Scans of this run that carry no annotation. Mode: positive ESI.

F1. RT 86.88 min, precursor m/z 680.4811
562.7574 <210>;
595.2809 <270>;
620.0217 <430>;
620.7905 <399>;
621.6392 <204>;
623.5876 <194>;
624.5447 <307>;
661.8189 <368>;
662.5969 <999>;
663.6925 <965>

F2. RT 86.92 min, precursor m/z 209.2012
121.0854 <26>;
139.1137 <27>;
148.9969 <497>;
149.9207 <29>;
151.1984 <74>;
163.1604 <77>;
167.0493 <308>;
168.0262 <37>;
191.0806 <999>;
192.0173 <44>

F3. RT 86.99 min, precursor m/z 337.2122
179.1958 <85>;
263.2923 <96>;
277.2388 <420>;
278.2158 <109>;
279.1677 <176>;
294.1327 <92>;
295.2503 <236>;
301.2491 <147>;
319.2261 <999>;
320.1661 <159>

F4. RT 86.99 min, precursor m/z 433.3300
98.9844 <999>;
100.9883 <15>;
149.0232 <28>;
208.9531 <225>;
210.9504 <290>;
212.9466 <32>;
320.9185 <45>;
322.9158 <29>;
360.8395 <16>;
392.8487 <27>

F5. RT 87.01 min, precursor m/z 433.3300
127.1616 <242>;
141.0351 <164>;
275.0928 <377>;
289.2470 <393>;
319.0160 <188>;
320.9889 <999>;
322.9075 <684>;
373.1178 <215>;
415.2993 <433>;
416.3775 <330>

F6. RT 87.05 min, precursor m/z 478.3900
167.9931 <22>;
263.9008 <20>;
304.9045 <115>;
322.9151 <342>;
360.8394 <257>;
394.8474 <27>;
418.8561 <132>;
419.8531 <999>;
437.8640 <46>;
478.3947 <19>

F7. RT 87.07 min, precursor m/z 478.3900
360.9901 <268>;
417.3657 <200>;
418.1895 <455>;
419.0721 <542>;
420.0528 <463>;
433.5194 <163>;
435.2985 <278>;
443.0953 <195>;
460.3255 <999>;
461.3661 <791>

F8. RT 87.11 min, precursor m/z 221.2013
104.0096 <238>;
107.1408 <209>;
118.0941 <348>;
133.1215 <239>;
137.1463 <223>;
139.1745 <293>;
151.1524 <264>;
161.1284 <999>;
165.1511 <640>;
177.2052 <366>

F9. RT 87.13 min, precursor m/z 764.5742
184.1405 <236>;
578.5393 <286>;
616.7503 <188>;
640.6971 <511>;
679.6272 <349>;
704.5634 <566>;
705.6736 <460>;
721.5673 <535>;
746.6117 <999>;
747.8488 <459>

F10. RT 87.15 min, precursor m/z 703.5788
184.0555 <999>;
340.3411 <129>;
364.2826 <260>;
365.2800 <290>;
390.4114 <81>;
391.3796 <72>;
643.4912 <97>;
685.0279 <55>;
685.7619 <451>;
686.6588 <129>

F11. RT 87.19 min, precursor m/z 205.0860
129.9899 <725>;
130.1241 <903>;
135.0836 <840>;
135.1176 <999>;
177.9736 <900>

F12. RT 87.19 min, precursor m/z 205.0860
135.0451 <105>;
144.1768 <121>;
147.0975 <313>;
149.0611 <999>;
159.1388 <128>;
163.0478 <199>;
164.0326 <293>;
187.1992 <635>;
188.0195 <291>;
190.0479 <111>

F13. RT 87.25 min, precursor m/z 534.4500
415.8477 <467>;
416.9337 <152>;
449.3626 <224>;
474.2449 <653>;
475.0425 <620>;
476.1703 <361>;
477.3547 <223>;
490.0976 <146>;
516.4385 <999>;
517.4398 <567>

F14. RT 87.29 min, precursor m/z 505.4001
283.0479 <200>;
383.2699 <84>;
417.3279 <102>;
429.3838 <96>;
445.1167 <413>;
447.2295 <167>;
469.4948 <127>;
487.4243 <999>;
488.3464 <259>;
497.1621 <190>

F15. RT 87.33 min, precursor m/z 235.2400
91.0546 <23>;
95.0856 <26>;
105.0337 <80>;
118.1228 <999>;
132.9630 <40>;
156.9994 <48>;
179.1069 <95>;
193.0206 <108>;
207.0806 <111>;
217.1948 <34>

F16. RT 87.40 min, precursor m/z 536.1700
149.0450 <393>;
167.0556 <150>;
281.0514 <480>;
299.0620 <999>;
320.9195 <168>;
359.0287 <155>;
415.0369 <540>;
417.8576 <391>;
451.8630 <121>;
476.8707 <883>

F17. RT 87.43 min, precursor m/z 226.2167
86.1195 <203>;
100.0802 <136>;
141.1423 <164>;
150.1446 <131>;
166.0720 <736>;
167.1570 <999>;
168.0821 <57>;
184.1721 <110>;
208.1454 <295>;
209.2030 <180>

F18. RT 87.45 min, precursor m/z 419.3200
91.0544 <12>;
117.0700 <109>;
123.0416 <14>;
149.0235 <131>;
263.9035 <19>;
281.9137 <12>;
335.8308 <36>;
359.8455 <41>;
360.8393 <999>;
378.8495 <48>

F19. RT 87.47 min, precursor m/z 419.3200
85.0521 <119>;
127.0529 <330>;
149.0851 <120>;
275.1169 <999>;
293.1572 <226>;
297.1061 <250>;
359.1243 <195>;
360.9812 <102>;
401.2653 <418>;
402.3210 <122>

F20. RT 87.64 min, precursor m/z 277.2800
132.1531 <329>;
146.1103 <999>;
203.0965 <49>;
217.0343 <44>;
219.1212 <21>;
221.1535 <28>;
235.1498 <40>;
241.2377 <20>;
259.2397 <168>;
260.2739 <42>

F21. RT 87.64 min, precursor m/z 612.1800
149.0450 <130>;
221.0844 <192>;
239.0951 <170>;
285.0097 <98>;
299.0620 <147>;
301.0589 <122>;
355.0699 <605>;
356.0705 <375>;
357.0678 <999>;
417.0352 <149>

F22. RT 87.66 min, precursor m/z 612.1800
221.1007 <49>;
355.0636 <633>;
356.0677 <317>;
357.0899 <999>;
373.2265 <56>;
552.1492 <59>;
579.1492 <111>;
593.7347 <91>;
594.6751 <126>;
595.4137 <136>

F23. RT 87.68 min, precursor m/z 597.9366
513.3455 <330>;
537.7516 <903>;
538.5800 <445>;
539.3745 <232>;
540.3354 <251>;
553.6072 <214>;
554.4155 <244>;
579.4289 <693>;
580.4448 <840>;
581.4843 <999>

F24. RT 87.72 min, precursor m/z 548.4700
463.2462 <214>;
475.4667 <615>;
487.4088 <157>;
488.1936 <425>;
489.2441 <333>;
490.3107 <173>;
530.5770 <999>;
531.4417 <775>;
532.2529 <155>;
539.7382 <152>

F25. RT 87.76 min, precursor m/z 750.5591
390.3476 <145>;
412.3336 <96>;
609.6241 <94>;
626.6783 <309>;
652.7572 <164>;
690.7690 <120>;
706.5592 <97>;
707.5857 <999>;
732.7213 <206>;
733.6598 <131>

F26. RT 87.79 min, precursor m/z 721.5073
184.0942 <411>;
595.4840 <557>;
596.5891 <243>;
597.6272 <520>;
636.2417 <237>;
661.0370 <521>;
685.6042 <263>;
702.8768 <326>;
703.5660 <999>;
704.6276 <443>

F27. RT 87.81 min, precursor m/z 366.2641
265.2092 <114>;
280.1911 <111>;
306.3157 <575>;
308.2451 <176>;
309.1198 <151>;
323.1279 <136>;
324.3534 <174>;
330.2126 <110>;
348.2277 <999>;
349.2471 <636>

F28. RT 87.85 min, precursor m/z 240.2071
100.0776 <352>;
136.0563 <19>;
141.1583 <60>;
164.1185 <61>;
180.1729 <72>;
181.1938 <999>;
182.0507 <32>;
198.1978 <72>;
222.1891 <138>;
223.2141 <57>

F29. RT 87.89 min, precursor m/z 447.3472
85.0546 <181>;
99.1096 <139>;
141.0941 <620>;
149.0195 <41>;
289.1311 <999>;
307.1826 <270>;
387.2459 <17>;
429.3790 <38>;
430.3340 <18>;
431.1952 <50>

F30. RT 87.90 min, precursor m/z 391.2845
71.0813 <153>;
113.0682 <305>;
148.9834 <828>;
167.0132 <187>;
261.1870 <129>;
279.0951 <999>;
279.9901 <17>;
331.0235 <32>;
333.1053 <18>;
373.3419 <58>

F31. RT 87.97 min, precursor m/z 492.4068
432.1851 <350>;
433.2280 <217>;
434.2106 <183>;
435.2212 <91>;
446.2963 <72>;
447.3907 <999>;
448.4156 <130>;
457.2895 <70>;
474.4219 <595>;
475.3704 <277>

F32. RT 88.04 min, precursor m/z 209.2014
123.0840 <36>;
135.1230 <39>;
139.1699 <40>;
149.1398 <701>;
151.0791 <56>;
153.1656 <69>;
166.2017 <64>;
167.0569 <378>;
191.0445 <999>;
191.9496 <66>

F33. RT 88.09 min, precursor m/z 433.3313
127.0934 <272>;
141.1781 <278>;
275.1821 <484>;
289.1186 <406>;
318.9586 <140>;
320.9172 <999>;
322.9644 <767>;
373.1367 <260>;
415.3518 <587>;
416.3636 <267>

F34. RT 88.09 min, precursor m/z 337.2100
95.0857 <708>;
104.9920 <953>;
106.9088 <588>;
109.1013 <999>;
123.1172 <737>;
125.0961 <420>;
161.1321 <419>;
179.0273 <497>;
319.2218 <493>;
319.2585 <573>

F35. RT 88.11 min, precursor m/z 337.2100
207.1518 <85>;
249.1782 <84>;
277.1312 <307>;
279.1754 <241>;
291.1588 <106>;
293.1657 <154>;
295.2115 <133>;
301.2208 <121>;
319.2334 <999>;
320.1494 <120>

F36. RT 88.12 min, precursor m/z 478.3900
263.9016 <23>;
304.9044 <128>;
322.9150 <329>;
359.8430 <21>;
360.8389 <315>;
394.8448 <25>;
418.8560 <145>;
419.8528 <999>;
436.8587 <16>;
437.8638 <51>

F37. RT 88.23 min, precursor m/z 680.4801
593.8696 <149>;
595.4318 <128>;
619.6533 <214>;
620.5227 <233>;
621.3195 <187>;
622.4581 <218>;
624.4903 <347>;
636.4797 <126>;
662.5438 <999>;
663.5077 <931>

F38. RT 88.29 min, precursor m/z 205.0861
97.0739 <636>;
108.0580 <716>;
130.1228 <999>;
135.1168 <949>;
142.0450 <813>;
149.1329 <956>;
187.1113 <925>

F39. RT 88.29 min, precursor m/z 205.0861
129.0032 <130>;
149.0978 <570>;
159.1146 <134>;
161.1318 <92>;
163.1459 <150>;
164.0136 <199>;
169.2168 <153>;
177.2054 <119>;
187.2268 <999>;
188.2104 <347>

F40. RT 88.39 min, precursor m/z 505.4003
283.0604 <223>;
419.1872 <113>;
420.2266 <157>;
421.1213 <125>;
445.1060 <505>;
447.3572 <113>;
461.2526 <155>;
487.5286 <999>;
488.4286 <147>;
497.0883 <174>

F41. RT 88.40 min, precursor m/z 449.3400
288.8883 <356>;
290.3335 <349>;
291.2608 <716>;
309.2984 <356>;
375.3215 <133>;
389.2268 <546>;
403.3053 <119>;
407.2875 <196>;
431.4463 <999>;
432.3124 <218>

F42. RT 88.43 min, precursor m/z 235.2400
95.0858 <23>;
105.0336 <82>;
118.1228 <999>;
132.1387 <22>;
132.9632 <35>;
156.9996 <50>;
179.1068 <115>;
193.0206 <107>;
207.0807 <85>;
217.1952 <32>

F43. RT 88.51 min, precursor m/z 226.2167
150.1814 <130>;
151.1310 <38>;
154.1531 <39>;
166.0979 <842>;
167.1621 <999>;
168.1120 <70>;
184.1635 <70>;
208.2341 <241>;
209.2470 <201>;
226.2197 <65>

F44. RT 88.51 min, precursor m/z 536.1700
149.0451 <381>;
167.0556 <138>;
281.0515 <483>;
299.0621 <999>;
320.9199 <148>;
359.0288 <153>;
415.0370 <516>;
417.8577 <397>;
451.8636 <126>;
476.8708 <897>

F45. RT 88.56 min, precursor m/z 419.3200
127.1490 <394>;
148.9564 <165>;
221.1825 <114>;
275.0910 <999>;
293.1314 <238>;
297.2455 <189>;
359.1734 <111>;
361.1263 <77>;
401.2368 <380>;
402.3168 <109>

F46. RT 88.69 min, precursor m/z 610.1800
149.0451 <83>;
221.0846 <176>;
239.0952 <138>;
281.0516 <85>;
285.0101 <109>;
299.0620 <173>;
355.0706 <999>;
400.9861 <62>;
415.0372 <105>;
591.6642 <56>

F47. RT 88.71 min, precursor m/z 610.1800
221.0800 <51>;
281.0412 <53>;
355.1190 <999>;
356.1992 <21>;
371.1163 <56>;
549.9116 <20>;
577.1823 <59>;
591.7397 <150>;
592.7302 <72>;
593.4520 <51>

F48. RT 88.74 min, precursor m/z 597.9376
513.2209 <231>;
537.6318 <987>;
538.4177 <431>;
539.3489 <453>;
540.3729 <358>;
553.5688 <277>;
562.2454 <227>;
579.5688 <678>;
580.4396 <869>;
581.4496 <999>

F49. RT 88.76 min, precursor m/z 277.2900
132.1339 <330>;
146.1376 <999>;
203.1559 <47>;
217.0945 <55>;
219.1356 <31>;
231.2293 <16>;
235.2397 <31>;
249.2224 <20>;
259.1417 <184>;
260.2265 <32>

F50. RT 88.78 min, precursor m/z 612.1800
149.0449 <260>;
221.0844 <327>;
239.0949 <208>;
285.0099 <370>;
287.0072 <293>;
299.0623 <206>;
301.0595 <180>;
355.0700 <555>;
356.0706 <322>;
357.0675 <999>

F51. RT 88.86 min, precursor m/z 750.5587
386.9984 <86>;
390.3270 <282>;
412.3935 <146>;
626.7053 <259>;
652.7357 <102>;
676.8939 <73>;
690.6010 <205>;
691.5171 <82>;
707.7095 <999>;
732.6863 <395>

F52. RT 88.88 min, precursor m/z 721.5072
184.0103 <723>;
580.4641 <331>;
595.4075 <248>;
597.6698 <647>;
623.7198 <194>;
661.3685 <999>;
662.4308 <198>;
663.5116 <334>;
703.2679 <873>;
704.3335 <523>

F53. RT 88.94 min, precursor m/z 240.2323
100.1134 <465>;
141.1151 <44>;
142.0963 <17>;
180.1369 <79>;
181.1745 <999>;
182.1161 <45>;
198.1519 <48>;
212.1313 <14>;
222.1980 <165>;
223.2456 <59>

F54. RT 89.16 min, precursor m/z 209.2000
110.1413 <31>;
139.1620 <31>;
149.0252 <698>;
150.0400 <39>;
153.1320 <66>;
163.1923 <80>;
166.9585 <427>;
173.1856 <27>;
181.1856 <52>;
191.0388 <999>

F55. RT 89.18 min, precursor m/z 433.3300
127.1436 <321>;
141.0955 <364>;
275.1729 <452>;
289.1591 <538>;
320.9670 <999>;
322.9764 <749>;
373.1624 <246>;
375.2835 <233>;
415.3578 <545>;
416.3355 <326>

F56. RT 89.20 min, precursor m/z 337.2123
179.1746 <81>;
277.2227 <312>;
278.1712 <103>;
279.2787 <102>;
294.2016 <94>;
295.2278 <143>;
301.2606 <90>;
309.2729 <69>;
319.2353 <999>;
320.3189 <107>

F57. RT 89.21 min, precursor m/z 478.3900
263.9013 <24>;
281.9133 <13>;
304.9044 <120>;
322.9150 <295>;
359.8431 <31>;
360.8390 <278>;
418.8562 <117>;
419.8529 <999>;
436.8599 <19>;
437.8651 <30>

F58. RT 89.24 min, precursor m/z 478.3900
360.8993 <141>;
403.8209 <169>;
417.6878 <191>;
418.3385 <202>;
419.1093 <318>;
420.1789 <374>;
433.4351 <168>;
436.5320 <114>;
460.2563 <999>;
461.4066 <577>

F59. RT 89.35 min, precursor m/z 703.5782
184.0551 <999>;
339.3706 <66>;
340.4059 <103>;
364.3644 <300>;
365.3549 <262>;
390.3600 <67>;
643.4109 <169>;
645.5157 <67>;
685.6777 <481>;
686.5826 <157>

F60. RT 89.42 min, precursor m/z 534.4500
288.9108 <92>;
320.9214 <74>;
322.9156 <92>;
347.9232 <157>;
415.8608 <340>;
433.8692 <166>;
474.8730 <999>;
475.8747 <208>;
492.8828 <438>;
493.8835 <76>

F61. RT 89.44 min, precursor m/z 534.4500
415.9777 <414>;
433.9561 <270>;
449.2968 <198>;
474.2668 <706>;
475.0051 <708>;
476.0641 <394>;
487.8934 <116>;
492.3232 <254>;
516.4114 <999>;
517.5518 <552>

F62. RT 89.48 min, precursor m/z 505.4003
403.2440 <86>;
417.4367 <119>;
445.2021 <327>;
446.0201 <117>;
447.2342 <184>;
461.2473 <87>;
475.8652 <90>;
487.3303 <999>;
488.2803 <248>;
497.1413 <265>

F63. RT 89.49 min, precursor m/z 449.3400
141.0251 <366>;
289.2463 <249>;
290.2773 <532>;
291.2446 <628>;
309.2271 <174>;
389.2606 <268>;
405.3020 <188>;
407.2427 <165>;
431.3449 <999>;
432.3614 <299>

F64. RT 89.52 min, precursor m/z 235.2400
105.0338 <89>;
109.1013 <24>;
118.1230 <999>;
132.1385 <25>;
132.9635 <27>;
156.9997 <45>;
179.1073 <121>;
193.0209 <115>;
207.0807 <88>;
217.1956 <30>

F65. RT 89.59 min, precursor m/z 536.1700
149.0452 <365>;
167.0556 <138>;
281.0517 <457>;
299.0623 <999>;
320.9199 <147>;
359.0291 <161>;
415.0373 <511>;
417.8578 <395>;
451.8636 <123>;
476.8712 <825>

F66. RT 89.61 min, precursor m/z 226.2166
86.0736 <222>;
123.1247 <62>;
141.0427 <104>;
150.0630 <192>;
155.1430 <60>;
166.1148 <841>;
167.1286 <999>;
184.0939 <99>;
208.1467 <292>;
209.1112 <226>

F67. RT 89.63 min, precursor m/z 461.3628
85.0750 <272>;
141.0780 <646>;
155.0729 <312>;
289.0392 <999>;
303.2158 <740>;
307.1452 <474>;
321.2521 <382>;
401.1055 <260>;
443.3692 <625>;
444.1904 <178>

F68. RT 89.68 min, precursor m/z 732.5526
184.0410 <999>;
547.4477 <63>;
591.6894 <116>;
671.9447 <109>;
673.1150 <123>;
674.5172 <83>;
688.2687 <51>;
697.3232 <53>;
714.6873 <285>;
715.6707 <579>

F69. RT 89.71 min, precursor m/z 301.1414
183.2087 <142>;
190.2056 <121>;
198.1181 <166>;
205.2214 <104>;
240.2935 <180>;
241.2119 <780>;
258.1523 <133>;
259.1549 <258>;
283.2580 <999>;
284.2807 <210>

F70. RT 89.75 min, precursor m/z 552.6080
297.3661 <129>;
313.2507 <80>;
419.9787 <78>;
492.3886 <82>;
496.3822 <172>;
534.6744 <999>;
535.6523 <727>

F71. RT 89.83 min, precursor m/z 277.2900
132.1474 <399>;
146.1248 <999>;
146.8178 <36>;
203.1192 <26>;
217.2024 <61>;
219.1907 <29>;
231.2511 <16>;
235.2408 <18>;
259.1961 <121>;
260.2277 <34>

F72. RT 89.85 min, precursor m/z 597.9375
415.4519 <122>;
513.4200 <270>;
537.4838 <249>;
538.2396 <415>;
540.2968 <207>;
551.1155 <99>;
553.6843 <120>;
579.5934 <491>;
580.5767 <999>;
581.5430 <737>

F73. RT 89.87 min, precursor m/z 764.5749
534.3846 <208>;
640.6975 <355>;
679.7283 <407>;
704.2803 <424>;
706.7106 <373>;
721.6499 <369>;
729.3182 <198>;
746.6964 <999>;
747.5322 <492>;
748.2126 <229>

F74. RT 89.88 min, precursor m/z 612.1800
149.0449 <351>;
221.0844 <379>;
239.0950 <300>;
285.0098 <510>;
287.0069 <403>;
299.0620 <280>;
301.0590 <219>;
355.0701 <632>;
356.0705 <358>;
357.0675 <999>

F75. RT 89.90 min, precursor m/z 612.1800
283.1547 <52>;
355.1163 <576>;
356.1252 <383>;
357.0810 <999>;
373.1370 <50>;
551.8832 <90>;
579.1878 <99>;
593.8640 <83>;
594.5256 <98>;
595.3008 <133>

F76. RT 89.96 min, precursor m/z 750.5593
386.9393 <96>;
390.2664 <265>;
412.4054 <99>;
626.6550 <225>;
652.5929 <132>;
665.5820 <98>;
690.5834 <237>;
707.6071 <999>;
732.7941 <286>;
733.8134 <111>

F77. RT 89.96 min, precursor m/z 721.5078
146.9824 <33>;
184.0735 <999>;
185.0769 <104>;
220.7819 <26>;
337.7577 <30>;
347.1472 <26>;
430.1931 <26>;
440.7941 <33>;
502.7576 <27>;
619.0538 <27>

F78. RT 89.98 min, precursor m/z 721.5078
184.1794 <339>;
535.5833 <336>;
595.5164 <539>;
596.5176 <280>;
597.6499 <800>;
661.7656 <659>;
663.6423 <709>;
703.6471 <999>;
704.5676 <515>;
705.6276 <358>

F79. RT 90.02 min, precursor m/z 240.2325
100.0935 <376>;
123.0117 <18>;
141.1490 <52>;
164.1267 <52>;
180.1545 <85>;
181.1362 <999>;
181.9626 <42>;
198.2329 <40>;
222.1716 <104>;
223.2158 <60>

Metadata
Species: Homo sapiens
Acquired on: LTQ Orbitrap Velos
Sample: method: lipidomics, positive mode, LC-MS/MS, LTQ Orbitrap Velos; extract: MPLEx chloroform/methanol, lipid phase; treatment: mock infection; time: 36 h; material: primary human airway epithelial cells
Data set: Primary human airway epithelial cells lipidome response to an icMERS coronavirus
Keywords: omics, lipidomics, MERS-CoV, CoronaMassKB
